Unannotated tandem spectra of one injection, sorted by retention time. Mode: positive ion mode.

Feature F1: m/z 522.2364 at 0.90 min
  522.239;129
  449.149;1000
  393.086;350
  337.023;112
  260.993;53

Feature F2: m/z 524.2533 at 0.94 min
  524.259;168
  507.228;68
  484.305;83
  451.163;1000
  433.153;49
  395.100;212
  387.193;62
  377.093;59
  331.131;122

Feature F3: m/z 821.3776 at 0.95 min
  821.386;402
  524.258;46
  453.166;453
  451.163;270
  437.193;1000
  423.156;129
  407.182;825
  407.127;52
  395.101;65
  331.130;37

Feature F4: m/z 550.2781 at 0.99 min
  550.275;1000
  505.221;181
  494.206;120
  460.269;666
  449.149;158
  415.211;423
  393.086;52
  385.165;53
  281.138;52
  265.107;48

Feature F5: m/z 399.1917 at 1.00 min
  399.190;170
  372.310;1000
  355.108;79
  343.129;400
  338.970;56
  337.235;91
  337.215;137
  321.236;104
  287.070;81
  119.085;308

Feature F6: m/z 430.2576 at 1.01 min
  430.257;379
  423.158;889
  407.184;378
  407.139;94
  399.209;70
  385.197;134
  350.098;106
  279.122;62
  251.126;607
  133.064;1000

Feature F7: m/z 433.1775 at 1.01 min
  430.255;232
  423.155;137
  416.216;1000
  282.142;99
  251.128;238
  136.083;178
  135.080;282
  133.065;210
  120.088;295
  119.086;652

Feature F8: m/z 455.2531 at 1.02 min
  455.250;181
  444.305;75
  444.250;288
  437.192;1000
  437.159;73
  427.207;77
  416.224;84
  399.198;219
  343.132;62
  59.062;138

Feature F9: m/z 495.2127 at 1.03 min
  495.217;1000
  455.259;88
  455.189;76
  455.167;314
  444.256;158
  437.196;404
  435.170;40
  185.077;222
  184.073;613
  125.001;40

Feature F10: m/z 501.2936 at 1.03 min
  501.287;51
  495.326;731
  495.213;1000
  455.260;73
  455.192;98
  455.164;252
  437.228;60
  437.193;287
  185.077;191
  184.072;489

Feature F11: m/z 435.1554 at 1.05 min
  435.156;1000
  415.277;57
  415.264;57
  415.213;759
  398.205;272
  281.141;121
  264.135;160
  263.125;75
  135.080;70
  119.086;66

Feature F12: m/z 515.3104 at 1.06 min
  515.310;524
  502.313;691
  468.306;1000
  457.257;110
  450.295;110
  439.245;69
  263.129;75
  184.072;67
  161.131;69
  59.062;138

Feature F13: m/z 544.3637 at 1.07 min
  518.322;1000
  515.314;38
  500.315;78
  184.073;356
  88.112;31

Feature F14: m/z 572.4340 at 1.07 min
  572.434;1000
  555.412;139
  544.345;365
  544.176;61
  518.324;439
  500.307;39
  415.253;160
  184.072;138
  177.110;45
  133.084;73

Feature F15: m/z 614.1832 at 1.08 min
  614.181;1000
  572.435;599
  572.342;42
  555.411;101
  555.200;48
  555.164;127
  544.344;89
  518.323;118
  496.154;46
  415.254;66

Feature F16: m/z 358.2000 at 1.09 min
  358.200;617
  341.191;191
  341.095;705
  335.128;1000
  313.170;152
  299.253;179
  292.986;215
  275.210;114
  274.971;257
  59.062;180

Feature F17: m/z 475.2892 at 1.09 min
  475.295;148
  473.345;86
  473.264;1000
  440.249;39
  416.210;38
  358.196;40
  341.101;39
  120.087;77
  119.085;133
  59.061;73

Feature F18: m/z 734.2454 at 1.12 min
  734.251;81
  674.226;182
  616.175;1000
  568.338;617
  550.327;44
  184.073;411

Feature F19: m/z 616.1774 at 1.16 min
  616.177;1000
  590.321;122
  557.163;116
  531.248;67
  498.150;16
  407.255;10

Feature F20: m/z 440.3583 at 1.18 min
  440.355;194
  423.332;297
  398.327;1000
  398.206;933
  397.202;589
  264.130;199
  263.128;221
  208.105;155
  207.102;265
  135.079;126

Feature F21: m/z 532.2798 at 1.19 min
  532.279;437
  526.337;75
  526.291;506
  516.307;158
  473.201;77
  467.277;32
  457.230;60
  385.273;1000

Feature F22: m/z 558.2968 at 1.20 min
  558.294;1000
  546.345;764
  542.316;70
  528.334;37
  499.221;209
  186.077;63
  185.076;109
  184.073;305
  162.954;47

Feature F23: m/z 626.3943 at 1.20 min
  626.391;99
  606.295;915
  568.336;1000
  558.295;515
  550.327;40
  547.217;272
  546.345;125
  499.221;75
  184.072;183

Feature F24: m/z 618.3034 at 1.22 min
  618.308;719
  602.398;77
  602.326;64
  559.163;58
  558.288;107
  544.338;1000
  526.329;47
  502.262;64
  337.205;44
  184.073;182

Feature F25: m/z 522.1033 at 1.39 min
  504.335;444
  503.332;73
  502.294;246
  361.273;110
  186.077;217
  185.076;380
  184.073;1000
  125.000;55
  105.110;78
  104.108;207

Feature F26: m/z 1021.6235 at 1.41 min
  1021.626;523
  544.340;424
  526.329;69
  520.340;1000
  184.073;210

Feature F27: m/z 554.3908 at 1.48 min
  554.393;102
  546.355;721
  528.342;86
  496.340;1000
  184.073;986
  124.999;36

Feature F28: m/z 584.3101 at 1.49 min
  584.310;859
  570.355;1000
  552.344;78
  525.238;165
  497.342;68
  184.074;782

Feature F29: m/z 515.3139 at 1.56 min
  512.415;1000
  498.346;625
  495.390;85
  480.338;101
  478.331;185
  449.198;55
  327.202;446
  313.275;96
  184.072;54
  104.107;145

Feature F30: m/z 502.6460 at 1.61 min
  496.340;113
  478.329;167
  443.276;242
  419.254;37
  361.274;37
  313.274;164
  184.074;1000
  125.000;161
  104.108;32

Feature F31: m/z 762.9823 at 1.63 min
  762.981;1000
  688.521;361
  534.293;49
  515.814;37
  515.314;86
  503.309;63
  496.340;45
  478.329;74
  184.074;22
  104.107;94

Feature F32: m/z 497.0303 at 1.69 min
  479.333;467
  478.330;87
  314.277;59
  313.274;32
  185.077;302
  184.074;1000
  125.000;79
  105.111;63
  104.108;233
  86.098;48

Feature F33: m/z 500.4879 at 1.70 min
  497.343;480
  496.343;46
  479.333;229
  420.263;39
  314.277;83
  313.275;41
  186.077;60
  185.076;316
  184.074;1000
  125.000;108

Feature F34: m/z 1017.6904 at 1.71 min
  1017.686;1000
  1014.418;11
  625.454;7
  599.440;5
  533.342;7
  522.356;110
  504.345;6
  496.340;105
  478.329;7
  184.073;17

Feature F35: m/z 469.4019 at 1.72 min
  452.367;337
  424.360;656
  407.337;403
  284.179;591
  283.176;671
  239.148;1000
  177.111;133
  134.089;86
  133.086;280
  89.060;120

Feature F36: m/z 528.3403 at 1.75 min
  522.355;274
  510.300;156
  504.345;276
  469.289;123
  445.272;53
  387.290;354
  339.290;111
  184.074;1000
  125.000;131
  104.107;76

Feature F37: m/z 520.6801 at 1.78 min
  518.324;104
  502.330;179
  496.339;108
  485.263;47
  461.254;119
  459.247;51
  429.319;1000
  184.073;790
  124.999;38
  104.107;110

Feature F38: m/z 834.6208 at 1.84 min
  834.612;381
  702.536;1000
  635.386;40
  503.306;191
  133.086;31

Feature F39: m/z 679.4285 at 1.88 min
  679.439;1000
  658.509;438
  641.481;14
  619.187;29
  459.278;107
  177.112;18
  133.086;15

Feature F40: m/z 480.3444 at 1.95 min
  480.340;1000
  462.298;133
  419.257;27
  339.289;438
  308.295;35
  240.100;18
  184.073;34
  181.026;17
  125.000;16

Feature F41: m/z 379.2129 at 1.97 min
  355.216;51
  337.204;1000
  319.197;406

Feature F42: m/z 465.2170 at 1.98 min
  448.236;132
  405.189;126
  379.285;527
  379.251;162
  337.205;1000
  331.145;436
  319.192;279
  237.161;257
  235.148;591
  213.052;410

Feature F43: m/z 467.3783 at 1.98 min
  467.374;201
  465.172;401
  409.117;282
  337.206;1000
  331.148;677
  259.011;262
  235.145;642
  220.126;269
  213.050;221
  197.073;228

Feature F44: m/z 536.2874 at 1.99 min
  526.432;1000
  509.406;92
  491.233;41
  435.170;171
  327.202;488
  229.002;55
  184.073;94
  177.112;40
  133.086;49

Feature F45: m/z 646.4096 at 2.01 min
  646.406;1000
  636.416;565
  587.341;20
  568.403;18
  510.355;229
  492.351;19
  184.073;346

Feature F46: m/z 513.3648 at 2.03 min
  513.364;747
  510.355;764
  495.354;43
  492.346;259
  457.154;51
  327.291;110
  186.077;50
  185.077;42
  184.074;1000
  124.999;81

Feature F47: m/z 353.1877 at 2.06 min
  353.188;1000
  336.326;31
  336.297;136
  297.126;19
  211.050;22
  159.020;45
  147.116;41
  147.080;30
  83.050;93
  55.057;23

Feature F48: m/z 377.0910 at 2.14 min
  377.090;1000
  321.028;916
  292.987;325
  275.007;118
  274.978;230
  195.121;301
  175.015;142
  165.030;259
  147.021;413
  133.088;134

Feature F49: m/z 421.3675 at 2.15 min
  394.352;480
  377.327;1000
  377.265;51
  312.246;36
  239.148;114
  195.122;942
  177.111;51
  151.095;63
  133.086;86

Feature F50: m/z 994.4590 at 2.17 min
  994.451;290
  977.423;41
  921.361;48
  865.299;57
  804.603;1000
  591.359;110
  506.243;266
  489.215;718
  433.153;208
  377.091;150

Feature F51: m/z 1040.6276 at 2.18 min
  1040.623;213
  994.450;189
  804.604;150
  553.254;375
  510.355;1000
  509.380;52
  506.245;117
  489.215;372
  433.153;124
  377.091;72

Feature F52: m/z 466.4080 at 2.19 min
  466.409;151
  459.308;412
  443.338;1000
  375.261;41
  333.248;47
  239.148;34

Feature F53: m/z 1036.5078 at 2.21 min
  1036.510;361
  760.582;1000
  618.380;82
  553.257;142
  548.300;447
  547.334;164
  547.270;41
  531.275;850
  397.202;41
  119.085;44

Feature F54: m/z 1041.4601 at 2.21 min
  1041.468;443
  1036.512;265
  760.580;395
  553.257;1000
  548.301;272
  546.355;44
  531.274;969
  511.355;56
  510.355;80
  397.201;46

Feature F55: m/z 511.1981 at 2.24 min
  511.199;1000
  493.347;20
  455.136;276
  422.388;77
  399.308;535
  185.076;24
  184.073;67

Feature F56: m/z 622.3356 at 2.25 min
  622.342;495
  569.409;53
  569.230;1000
  562.323;30
  547.356;528
  506.299;40
  488.285;142
  487.277;39
  342.311;48

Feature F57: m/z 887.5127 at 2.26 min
  716.551;1000
  672.525;180
  672.417;32
  503.308;189
  459.283;31
  399.309;226

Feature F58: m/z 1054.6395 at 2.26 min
  1054.643;213
  716.551;194
  672.527;40
  524.372;1000
  399.308;114
  184.073;83

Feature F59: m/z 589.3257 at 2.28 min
  589.327;1000
  562.326;638
  546.354;235
  503.254;144
  487.281;146
  341.305;56
  59.062;185

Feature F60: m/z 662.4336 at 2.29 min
  662.437;157
  633.455;1000
  628.499;282
  616.181;88
  573.419;48
  415.253;61
  184.074;45

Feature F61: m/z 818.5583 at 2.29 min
  818.555;1000
  721.508;482
  721.432;52
  662.443;66
  662.420;40
  633.455;311
  628.498;82
  616.181;74
  562.323;62
  184.074;36

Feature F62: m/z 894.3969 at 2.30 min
  894.397;1000
  818.556;873
  721.505;201
  656.166;743
  638.157;43
  633.456;111
  628.500;45
  594.171;44
  562.321;34
  546.342;30

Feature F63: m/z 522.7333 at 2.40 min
  506.358;56
  504.361;30
  504.344;81
  339.290;32
  184.073;1000
  125.000;87
  104.108;108

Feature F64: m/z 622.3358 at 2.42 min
  622.339;1000
  562.318;74
  545.402;480
  524.374;16
  506.291;69
  503.245;24
  477.229;29
  447.220;16
  184.073;83
  104.107;28

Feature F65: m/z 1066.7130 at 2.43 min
  1066.712;1000
  1048.735;20
  1047.730;38
  805.530;19
  805.027;37
  622.401;39
  622.341;120
  562.321;24
  545.345;28
  538.386;19

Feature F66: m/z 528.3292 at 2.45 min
  525.377;89
  524.368;108
  510.374;540
  509.369;681
  187.081;281
  186.078;922
  185.077;632
  184.073;1000
  124.999;84
  104.107;128

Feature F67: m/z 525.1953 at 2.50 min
  507.365;670
  506.360;47
  448.291;33
  342.309;73
  185.077;344
  184.074;1000
  125.000;69
  105.111;71
  104.108;234
  86.098;43

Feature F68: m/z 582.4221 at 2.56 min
  582.424;102
  562.327;112
  524.372;1000
  506.360;53
  184.073;107

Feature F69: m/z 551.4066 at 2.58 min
  549.633;33
  533.379;367
  532.376;99
  185.076;165
  184.073;1000
  125.000;46
  105.111;31
  104.107;126

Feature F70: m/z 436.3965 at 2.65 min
  436.400;1000
  419.309;19
  391.343;486
  391.292;72
  279.159;84
  209.081;66
  195.141;37
  195.121;279
  167.036;129
  149.022;535

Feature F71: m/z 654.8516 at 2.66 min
  638.307;1000
  637.303;858
  582.245;388
  581.241;712
  526.183;113
  525.180;222
  469.117;46
  393.086;78
  337.024;77

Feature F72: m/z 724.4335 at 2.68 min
  682.362;1000
  637.303;359
  581.242;265
  525.180;56
  88.113;860
  88.076;33

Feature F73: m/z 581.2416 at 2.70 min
  581.244;1000
  538.387;778
  525.180;191
  520.377;58
  469.117;47
  393.085;63
  337.023;70
  184.073;129

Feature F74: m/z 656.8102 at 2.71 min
  640.315;510
  639.312;1000
  638.309;290
  637.306;347
  584.252;140
  583.249;403
  582.246;292
  581.242;156
  527.186;89
  526.182;111

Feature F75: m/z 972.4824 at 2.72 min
  972.483;103
  655.336;54
  654.332;260
  638.311;183
  637.305;1000
  581.242;130

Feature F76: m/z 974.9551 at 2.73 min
  974.963;134
  972.987;110
  972.484;113
  660.291;80
  659.288;444
  654.332;148
  639.312;52
  638.309;249
  637.305;1000
  581.241;176

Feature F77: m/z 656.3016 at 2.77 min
  639.314;1000
  638.310;56
  637.306;106
  583.251;298
  582.247;80
  581.243;145
  527.187;58
  526.185;30
  525.180;62

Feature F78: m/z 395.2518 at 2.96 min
  395.253;236
  391.285;256
  391.193;93
  374.328;72
  357.301;364
  339.289;241
  339.228;87
  265.252;414
  247.240;134
  149.023;1000

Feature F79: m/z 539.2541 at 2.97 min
  539.259;796
  521.378;308
  483.202;219
  468.340;344
  466.328;315
  450.328;147
  294.316;183
  185.077;245
  184.072;1000
  159.080;508

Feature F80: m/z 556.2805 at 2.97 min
  556.276;129
  539.389;891
  539.255;1000
  538.390;79
  521.388;124
  483.194;110
  468.347;65
  184.072;83
  159.080;278
  131.086;50

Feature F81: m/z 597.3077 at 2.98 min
  597.307;310
  589.327;1000
  560.365;147
  539.399;39
  539.264;106
  501.292;111
  59.062;89

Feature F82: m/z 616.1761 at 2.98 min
  616.176;1000
  597.458;35
  597.310;129
  597.265;13
  589.326;206
  560.368;38
  557.159;78
  539.256;23
  537.289;16
  501.302;16

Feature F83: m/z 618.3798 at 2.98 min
  618.379;171
  616.177;1000
  597.449;31
  597.309;76
  589.331;115
  557.160;187
  531.273;62
  498.150;32
  88.113;177

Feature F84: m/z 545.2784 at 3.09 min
  545.281;125
  531.275;1000
  435.168;271
  411.181;71
  397.201;101
  379.113;39
  263.127;59
  229.001;100
  183.042;49
  119.085;50

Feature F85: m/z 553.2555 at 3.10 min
  553.257;1000
  548.369;6
  548.305;6
  531.274;126
  419.183;37
  411.182;6
  397.201;13
  263.127;10
  185.077;14
  184.073;69

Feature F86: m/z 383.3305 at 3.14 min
  383.330;682
  367.282;1000
  359.246;570
  341.236;760
  323.224;98

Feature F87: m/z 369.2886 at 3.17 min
  369.288;609
  362.326;65
  351.307;213
  345.298;455
  327.288;1000
  271.261;42
  253.250;158

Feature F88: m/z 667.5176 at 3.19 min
  667.518;1000
  607.497;150
  574.383;666
  515.310;285
  383.247;29
  369.335;63
  359.246;86
  345.230;99
  341.235;113
  327.219;96

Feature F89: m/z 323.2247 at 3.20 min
  302.315;1000
  302.299;518
  285.279;168
  139.085;469
  119.019;434
  56.969;150
  56.966;338

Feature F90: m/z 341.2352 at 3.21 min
  341.237;1000
  323.237;34
  323.223;34
  302.309;22
  285.296;32
  271.163;32
  247.047;20
  165.066;33
  152.068;16
  59.068;20

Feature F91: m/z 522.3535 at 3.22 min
  522.358;1000
  518.357;149
  518.321;897
  459.246;686
  413.353;56
  413.266;948
  396.279;55
  374.224;60
  356.242;78
  184.072;270

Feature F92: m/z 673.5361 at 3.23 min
  673.534;133
  597.399;318
  580.372;40
  367.282;33
  329.243;232
  219.174;1000
  203.142;47

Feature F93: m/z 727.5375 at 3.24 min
  727.544;100
  719.561;1000
  700.449;72
  667.518;793
  607.496;76
  443.268;186
  383.252;62
  345.230;52
  341.238;44
  327.220;64

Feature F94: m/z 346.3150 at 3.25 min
  329.074;50
  328.291;1000
  304.233;96
  302.034;120
  285.996;47
  254.255;349
  242.245;107
  71.087;75
  58.076;63
  57.073;172

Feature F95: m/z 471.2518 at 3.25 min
  471.255;1000
  413.264;48
  346.306;142
  346.253;55
  346.019;106
  328.294;337
  304.232;48
  272.267;48
  263.157;43
  254.256;47

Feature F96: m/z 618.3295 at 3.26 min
  618.331;1000
  602.356;494
  559.170;20
  384.190;17

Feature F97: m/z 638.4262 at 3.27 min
  638.427;731
  621.312;39
  618.330;1000
  618.183;159
  602.354;70
  59.063;254

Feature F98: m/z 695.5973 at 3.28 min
  695.598;260
  638.428;326
  618.333;117
  580.539;47
  351.309;1000
  350.304;49

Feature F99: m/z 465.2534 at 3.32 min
  465.250;38
  423.239;128
  405.229;195
  367.282;1000
  359.248;64
  341.235;77

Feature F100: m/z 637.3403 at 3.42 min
  637.335;1000
  610.304;91
  581.277;125
  578.417;897
  565.239;82
  560.405;78
  552.402;176
  525.214;73
  353.188;62
  184.072;68

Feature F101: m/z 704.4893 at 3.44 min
  704.488;219
  682.361;1000
  637.341;371
  581.278;70
  184.073;59

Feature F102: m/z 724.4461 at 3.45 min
  724.437;1000
  704.520;9
  704.489;106
  682.445;8
  682.364;145
  637.343;52
  637.305;9
  581.274;13
  184.074;17
  88.113;77

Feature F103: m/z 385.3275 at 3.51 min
  368.266;197
  334.312;409
  317.285;49
  284.294;1000
  279.092;80
  221.187;61
  172.998;72
  59.052;53

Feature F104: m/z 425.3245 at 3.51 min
  425.324;1000
  385.361;41
  385.330;188
  385.242;41
  368.358;96
  367.342;10
  334.306;38
  325.246;19
  284.295;208
  249.237;16

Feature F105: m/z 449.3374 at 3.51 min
  449.333;302
  425.325;805
  385.333;52
  284.294;37
  59.062;1000

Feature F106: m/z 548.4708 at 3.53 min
  548.467;587
  531.443;344
  531.277;1000
  510.359;170
  411.179;92
  397.207;115
  279.232;458
  251.202;250
  133.064;93
  119.085;435

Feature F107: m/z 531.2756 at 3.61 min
  531.273;1000
  478.389;889
  478.345;90
  436.347;210
  397.198;261
  391.287;166
  307.120;99
  235.148;56
  133.064;231
  119.086;831

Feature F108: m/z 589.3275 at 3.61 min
  589.325;1000
  531.430;39
  531.372;120
  531.274;762
  478.388;171
  436.350;35
  411.185;46
  397.198;73
  307.115;41
  59.062;307

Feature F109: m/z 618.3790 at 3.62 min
  618.384;570
  589.504;54
  589.413;65
  589.327;1000
  559.165;224
  531.273;448
  478.399;49
  397.203;53
  228.267;54
  88.113;151

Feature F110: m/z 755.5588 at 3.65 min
  755.558;339
  738.534;336
  702.561;69
  702.516;1000
  498.287;516
  480.279;917
  462.268;307
  383.331;91
  177.090;164
  126.021;71

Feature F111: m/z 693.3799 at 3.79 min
  693.380;1000
  651.163;32
  633.173;70
  381.297;912
  359.321;43
  341.304;46
  59.062;149

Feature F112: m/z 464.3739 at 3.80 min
  464.379;293
  447.284;472
  441.340;150
  423.325;436
  279.162;161
  279.093;1000
  219.058;535
  195.015;325
  149.023;312
  74.097;219

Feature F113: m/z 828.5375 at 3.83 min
  828.537;621
  788.542;1000
  184.073;158

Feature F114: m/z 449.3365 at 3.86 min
  449.336;570
  436.341;708
  413.269;208
  391.284;477
  279.160;97
  167.035;57
  149.024;297
  59.063;1000

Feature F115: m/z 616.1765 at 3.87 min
  616.176;1000
  614.229;14
  566.416;335
  557.161;182
  548.406;32
  498.149;24
  478.389;44
  184.073;42
  177.091;16

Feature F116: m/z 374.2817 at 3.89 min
  319.299;379
  319.233;63
  310.309;1000
  165.164;60

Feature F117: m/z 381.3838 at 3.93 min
  381.383;1000
  338.999;40
  336.329;152
  319.300;39
  296.980;38
  278.979;35
  252.970;33
  208.967;48
  190.954;35
  172.942;43

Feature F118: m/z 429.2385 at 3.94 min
  429.240;1000
  384.332;43
  383.336;41
  381.384;111
  381.301;40
  381.283;29
  339.042;22
  184.070;46
  165.090;39
  59.064;21

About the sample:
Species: Mus musculus
This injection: material: plasma; time: 10 months; treatment: maternal Western diet plus BPA
Title: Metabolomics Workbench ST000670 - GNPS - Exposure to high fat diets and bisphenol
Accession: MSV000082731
